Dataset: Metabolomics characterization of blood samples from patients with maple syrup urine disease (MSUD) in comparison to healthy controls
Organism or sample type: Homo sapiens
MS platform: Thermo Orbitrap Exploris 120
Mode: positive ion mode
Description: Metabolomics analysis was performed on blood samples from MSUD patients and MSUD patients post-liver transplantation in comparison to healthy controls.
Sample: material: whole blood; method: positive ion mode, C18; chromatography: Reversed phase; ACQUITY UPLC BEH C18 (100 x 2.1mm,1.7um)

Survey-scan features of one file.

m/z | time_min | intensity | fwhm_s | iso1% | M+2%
82.0143 | 3.39 | 7.3e6 | 5 | - | -
84.0674 | 3.39 | 1.9e6 | 6 | - | -
190.0896 | 3.39 | 1.1e6 | 5 | - | -
85.0848 | 3.40 | 1.3e7 | 2 | - | -
83.5364 | 3.40 | 7.3e6 | 4 | - | -
245.1855 | 3.40 | 3.2e6 | 3 | 19 | -
84.0782 | 3.41 | 1.7e6 | 13 | - | -
103.1120 | 3.42 | 7.3e6 | 4 | - | -
82.0143 | 3.44 | 7.2e6 | 3 | - | -
262.0555 | 3.44 | 1.3e6 | 4 | - | -
216.0628 | 3.44 | 1.2e6 | 4 | - | -
132.1019 | 3.45 | 1.2e7 | 4 | - | -
194.0810 | 3.45 | 9.1e6 | 4 | 11 | -
88.0761 | 3.45 | 6.2e6 | 10 | 6 | -
95.0494 | 3.45 | 9.9e5 | 3 | - | -
120.0237 | 3.45 | 9.0e5 | 49 | - | -
95.0442 | 3.45 | 5.8e6 | 10 | - | -
88.1125 | 3.45 | 4.5e6 | 10 | - | -
102.1280 | 3.46 | 1.2e7 | 5 | - | -
396.1757 | 3.46 | 1.3e6 | 3 | - | -
378.1659 | 3.46 | 8.1e5 | 3 | - | -
74.0328 | 3.47 | 2.1e6 | 8 | - | -
102.0916 | 3.48 | 1.0e7 | 8 | - | -
103.1120 | 3.48 | 7.6e6 | 3 | - | -
100.0247 | 3.49 | 9.6e6 | 6 | - | -
84.0775 | 3.49 | 1.6e6 | 2 | - | -
554.5882 | 3.49 | 8.6e5 | 3 | 87 | -
187.1439 | 3.49 | 8.2e5 | 4 | - | -
132.1019 | 3.50 | 1.1e7 | 11 | - | -
83.5364 | 3.50 | 8.0e6 | 5 | - | -
88.0761 | 3.50 | 6.5e6 | 5 | - | -
81.0704 | 3.50 | 3.2e6 | 34 | - | -
202.0859 | 3.50 | 1.3e6 | 3 | - | -
95.0442 | 3.51 | 6.6e6 | 3 | - | -
346.1965 | 3.51 | 3.3e6 | 4 | 18 | -
84.0782 | 3.51 | 1.9e6 | 8 | - | -
219.1124 | 3.51 | 1.4e6 | 3 | - | -
114.0735 | 3.52 | 9.4e6 | 6 | 6 | -
82.0142 | 3.52 | 7.6e6 | 4 | - | -
190.6232 | 3.52 | 8.5e5 | 4 | - | -
399.2068 | 3.52 | 8.4e5 | 4 | - | -
385.3164 | 3.52 | 7.2e6 | 6 | 29 | -
378.2145 | 3.52 | 2.5e6 | 6 | 21 | -
202.1313 | 3.52 | 1.9e6 | 5 | 29 | -
400.2017 | 3.52 | 1.1e6 | 4 | - | -
187.1075 | 3.52 | 1.1e6 | 3 | - | -
322.2482 | 3.53 | 8.1e6 | 7 | 19 | -
458.2416 | 3.53 | 1.6e6 | 3 | 49 | -
476.3053 | 3.53 | 1.3e6 | 3 | - | -
357.2850 | 3.53 | 1.1e6 | 6 | - | -
114.0735 | 3.54 | 9.6e6 | 3 | 5 | -
398.2047 | 3.54 | 3.4e6 | 4 | - | -
425.2235 | 3.54 | 1.9e6 | 4 | 32 | -
408.2334 | 3.54 | 1.5e6 | 5 | 30 | -
209.1646 | 3.54 | 1.1e6 | 8 | - | -
172.0701 | 3.54 | 8.6e5 | 28 | - | -
103.1120 | 3.55 | 7.9e6 | 5 | - | -
95.0442 | 3.55 | 6.6e6 | 4 | - | -
88.1125 | 3.55 | 4.8e6 | 3 | - | -
74.0328 | 3.55 | 2.0e6 | 8 | - | -
118.0350 | 3.55 | 1.3e6 | 52 | - | -
102.0916 | 3.56 | 9.8e6 | 3 | - | -
82.0142 | 3.56 | 7.2e6 | 3 | - | -
540.7769 | 3.56 | 1.4e6 | 8 | - | -
322.1754 | 3.57 | 1.1e6 | 3 | - | -
104.0625 | 3.57 | 7.8e5 | 6 | - | -
214.0626 | 3.58 | 4.2e6 | 3 | 11 | 32
103.1120 | 3.59 | 8.7e6 | 5 | - | -
114.0735 | 3.60 | 8.6e6 | 3 | - | -
245.1855 | 3.60 | 1.9e6 | 3 | - | -
432.8227 | 3.61 | 8.1e5 | 8 | - | -
335.1052 | 3.62 | 1.1e7 | 3 | 16 | 6
82.0142 | 3.62 | 7.8e6 | 4 | - | -
105.0035 | 3.62 | 3.9e6 | 33 | - | -
94.0654 | 3.63 | 1.2e6 | 24 | - | -
639.8551 | 3.64 | 1.8e6 | 3 | 68 | -
540.5262 | 3.64 | 9.1e5 | 12 | - | -
215.1638 | 3.64 | 8.2e5 | 150 | - | -
97.9917 | 3.65 | 8.7e5 | 36 | - | -
84.0781 | 3.66 | 1.7e6 | 3 | - | -
172.0701 | 3.66 | 7.8e5 | 10 | - | -
95.0442 | 3.67 | 7.1e6 | 7 | - | -
83.5364 | 3.68 | 8.4e6 | 13 | - | -
103.1120 | 3.68 | 7.9e6 | 3 | - | -
88.1125 | 3.68 | 4.8e6 | 7 | - | -
84.0663 | 3.68 | 1.1e6 | 3 | - | -
88.0761 | 3.69 | 6.0e6 | 8 | - | -
84.0953 | 3.69 | 1.9e6 | 5 | - | -
437.8634 | 3.69 | 1.5e6 | 6 | 91 | -
243.1336 | 3.69 | 8.6e5 | 4 | - | -
520.3314 | 3.69 | 7.9e5 | 3 | - | -
114.0735 | 3.71 | 9.0e6 | 6 | - | -
95.0442 | 3.71 | 7.2e6 | 2 | - | -
104.0610 | 3.71 | 1.3e6 | 20 | - | -
506.5818 | 3.71 | 8.3e5 | 3 | 94 | -
103.1120 | 3.72 | 7.9e6 | 9 | - | -
84.0672 | 3.72 | 2.0e6 | 8 | - | -
84.0788 | 3.72 | 1.8e6 | 5 | - | -
102.0916 | 3.73 | 1.2e7 | 11 | - | -
464.2507 | 3.74 | 1.3e6 | 3 | - | -
118.0350 | 3.74 | 1.3e6 | 10 | - | -
95.0492 | 3.74 | 8.4e5 | 2 | - | -
82.0143 | 3.75 | 8.8e6 | 8 | - | -
85.1016 | 3.75 | 2.1e6 | 39 | - | -
74.0328 | 3.75 | 2.0e6 | 7 | - | -
783.1255 | 3.75 | 8.6e5 | 4 | - | -
626.9009 | 3.75 | 7.8e5 | 5 | - | -
777.8842 | 3.76 | 7.0e6 | 7 | 12 | -
777.6335 | 3.76 | 4.3e6 | 7 | 125 | -
627.1020 | 3.76 | 1.1e6 | 5 | - | -
73.5323 | 3.77 | 1.3e7 | 2 | - | -
783.3767 | 3.77 | 1.3e6 | 4 | 88 | -
95.0442 | 3.78 | 7.6e6 | 6 | - | -
84.0959 | 3.78 | 2.0e6 | 6 | - | -
783.6268 | 3.78 | 1.2e6 | 9 | 59 | -
467.3217 | 3.78 | 1.1e6 | 4 | - | -
530.2612 | 3.78 | 8.0e5 | 4 | 106 | -
778.3855 | 3.78 | 3.5e6 | 7 | - | -
603.2964 | 3.79 | 9.1e5 | 3 | - | -
88.1125 | 3.80 | 5.2e6 | 11 | 9 | -
74.0328 | 3.80 | 2.1e6 | 5 | - | -
132.1019 | 3.81 | 1.0e7 | 11 | - | -
564.3577 | 3.81 | 9.3e5 | 3 | - | -
82.0143 | 3.83 | 9.3e6 | 8 | - | -
130.0168 | 3.83 | 4.3e6 | 89 | - | -
125.9862 | 3.83 | 2.2e6 | 136 | - | -
100.0247 | 3.84 | 1.0e7 | 10 | - | -
114.0735 | 3.85 | 8.8e6 | 8 | 6 | -
758.7714 | 3.85 | 2.7e6 | 9 | - | -
74.0328 | 3.85 | 2.3e6 | 5 | - | -
84.0952 | 3.85 | 2.0e6 | 4 | - | -
102.0916 | 3.86 | 1.1e7 | 12 | - | -
758.9724 | 3.87 | 2.8e6 | 10 | - | -
948.4643 | 3.87 | 2.2e6 | 9 | - | -
444.2622 | 3.87 | 8.4e5 | 3 | - | -
741.8786 | 3.87 | 7.8e5 | 18 | 118 | -
593.9053 | 3.88 | 2.6e6 | 20 | - | -
758.5721 | 3.88 | 1.0e6 | 8 | - | -
88.0761 | 3.89 | 6.4e6 | 5 | - | -
114.0735 | 3.90 | 8.9e6 | 5 | - | -
594.1058 | 3.90 | 1.4e6 | 21 | - | -
742.1303 | 3.90 | 1.2e6 | 22 | - | -
954.2065 | 3.90 | 9.2e5 | 7 | - | -
948.2146 | 3.91 | 1.5e6 | 11 | - | -
104.0625 | 3.91 | 8.2e5 | 6 | - | -
695.0369 | 3.91 | 8.2e5 | 3 | 121 | -
100.0247 | 3.92 | 1.1e7 | 4 | - | -
763.5662 | 3.92 | 8.0e5 | 10 | - | -
82.0142 | 3.92 | 8.7e6 | 3 | - | -
95.0442 | 3.92 | 8.1e6 | 7 | - | -
759.1726 | 3.92 | 1.9e6 | 8 | - | -
759.3730 | 3.92 | 1.5e6 | 10 | - | -
118.0350 | 3.92 | 1.3e6 | 11 | - | -
948.7153 | 3.93 | 1.6e6 | 8 | - | -
125.0379 | 3.94 | 2.5e6 | 48 | - | -
759.5717 | 3.94 | 9.3e5 | 11 | - | -
198.1274 | 3.95 | 1.4e6 | 5 | - | -
374.2277 | 3.95 | 1.3e6 | 4 | - | -
948.9640 | 3.95 | 9.2e5 | 11 | - | -
303.1770 | 3.95 | 1.3e6 | 12 | - | -
763.3651 | 3.95 | 9.2e5 | 7 | - | -
594.3059 | 3.96 | 1.5e6 | 6 | - | -
281.1952 | 3.96 | 1.5e6 | 11 | - | -
736.1635 | 3.96 | 1.1e6 | 10 | - | -
94.0654 | 3.97 | 1.3e6 | 4 | - | -
114.0735 | 3.98 | 8.4e6 | 4 | 5 | -
74.0327 | 3.98 | 2.3e6 | 6 | - | -
84.0782 | 3.98 | 1.9e6 | 11 | - | -
95.0442 | 3.99 | 8.6e6 | 5 | - | -
88.0761 | 3.99 | 6.3e6 | 2 | - | -
172.1330 | 3.99 | 1.3e6 | 18 | - | -
735.9630 | 4.01 | 8.9e5 | 6 | - | -
742.6295 | 4.01 | 8.1e5 | 2 | - | -
919.7006 | 4.01 | 7.9e5 | 8 | 74 | -
100.0247 | 4.02 | 1.1e7 | 15 | - | -
88.0761 | 4.02 | 6.1e6 | 4 | - | -
83.0860 | 4.02 | 5.2e6 | 46 | - | -
74.0328 | 4.02 | 2.3e6 | 4 | - | -
594.5060 | 4.02 | 9.4e5 | 7 | - | -
114.0735 | 4.03 | 8.9e6 | 4 | - | -
170.1173 | 4.03 | 9.2e5 | 4 | - | -
103.1120 | 4.04 | 7.7e6 | 7 | - | -
302.2068 | 4.04 | 1.2e6 | 3 | - | -
74.0328 | 4.05 | 2.6e6 | 8 | - | -
102.0916 | 4.06 | 1.2e7 | 6 | - | -
88.0761 | 4.06 | 6.5e6 | 9 | - | -
84.0952 | 4.08 | 2.3e6 | 6 | - | -
593.7045 | 4.08 | 1.6e6 | 9 | - | -
105.0035 | 4.10 | 3.8e6 | 101 | - | -
279.1697 | 4.10 | 2.1e6 | 5 | - | -
289.1572 | 4.10 | 2.0e6 | 4 | - | -
94.0653 | 4.10 | 1.1e6 | 3 | - | -
736.3646 | 4.10 | 8.7e5 | 4 | - | -
227.6766 | 4.10 | 8.3e5 | 4 | - | -
475.3245 | 4.10 | 1.2e7 | 4 | 29 | 4
498.4002 | 4.10 | 3.4e6 | 4 | 25 | -
170.0628 | 4.10 | 1.1e6 | 5 | - | -
470.3687 | 4.11 | 2.7e6 | 3 | 25 | -
435.3319 | 4.11 | 2.3e6 | 4 | 27 | -
491.2981 | 4.11 | 1.9e6 | 4 | 30 | -
